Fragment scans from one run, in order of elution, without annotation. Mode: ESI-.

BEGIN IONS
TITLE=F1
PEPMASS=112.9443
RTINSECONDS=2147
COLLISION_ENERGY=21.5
68.9942 100
END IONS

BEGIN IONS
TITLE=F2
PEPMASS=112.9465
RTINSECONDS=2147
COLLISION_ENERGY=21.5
68.9942 100
END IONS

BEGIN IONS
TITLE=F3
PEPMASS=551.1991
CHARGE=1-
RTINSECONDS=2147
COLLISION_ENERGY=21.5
68.9943 11
112.9843 100
END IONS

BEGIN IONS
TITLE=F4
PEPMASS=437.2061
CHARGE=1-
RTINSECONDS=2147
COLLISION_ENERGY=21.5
68.9943 9
112.9843 100
END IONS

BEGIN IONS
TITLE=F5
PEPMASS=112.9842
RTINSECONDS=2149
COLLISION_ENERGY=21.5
68.9943 100
112.9843 9
END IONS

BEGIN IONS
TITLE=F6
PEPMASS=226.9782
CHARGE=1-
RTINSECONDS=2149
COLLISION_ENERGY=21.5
68.9942 8
70.0564 2
112.9843 100
END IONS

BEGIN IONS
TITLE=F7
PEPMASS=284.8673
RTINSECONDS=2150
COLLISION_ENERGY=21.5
71.0309 6
112.9842 11
156.1709 2
157.9651 3
158.8892 12
237.2289 2
252.8770 100
252.9040 4
END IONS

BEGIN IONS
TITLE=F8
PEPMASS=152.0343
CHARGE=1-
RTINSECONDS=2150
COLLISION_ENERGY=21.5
63.0540 3
65.0503 3
70.9364 7
70.9405 9
74.0101 3
108.0443 3
109.0277 3
120.8953 3
122.0360 5
152.0342 100
END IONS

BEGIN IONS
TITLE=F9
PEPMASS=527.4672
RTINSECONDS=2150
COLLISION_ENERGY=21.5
71.0477 2
71.0519 3
71.0550 4
91.0205 2
112.9842 4
115.9193 3
116.9269 3
139.0233 2
197.9228 2
199.8506 4
212.9107 12
215.9335 3
241.9132 16
281.8553 2
325.8445 2
358.3418 2
435.4222 5
527.4669 100
END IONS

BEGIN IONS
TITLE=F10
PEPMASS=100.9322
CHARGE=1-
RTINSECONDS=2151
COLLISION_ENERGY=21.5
57.0329 3
100.9322 100
END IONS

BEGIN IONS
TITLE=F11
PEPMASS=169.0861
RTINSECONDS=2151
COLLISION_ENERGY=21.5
66.0093 4
71.0487 11
95.0648 4
97.0645 6
125.0597 9
125.0958 100
126.0989 4
169.0860 49
END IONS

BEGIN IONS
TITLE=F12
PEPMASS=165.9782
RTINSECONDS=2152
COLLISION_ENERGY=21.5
71.0471 7
71.0523 4
71.0554 3
165.9781 100
END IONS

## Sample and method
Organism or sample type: Solanum lycopersicum
Mass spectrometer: Thermo Q Exactive Plus Orbitrap
Extract: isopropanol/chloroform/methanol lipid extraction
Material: roots
Method: C30 reversed phase, negative mode
Strain: Moneymaker
Treatment: control (no waterlogging)
Sample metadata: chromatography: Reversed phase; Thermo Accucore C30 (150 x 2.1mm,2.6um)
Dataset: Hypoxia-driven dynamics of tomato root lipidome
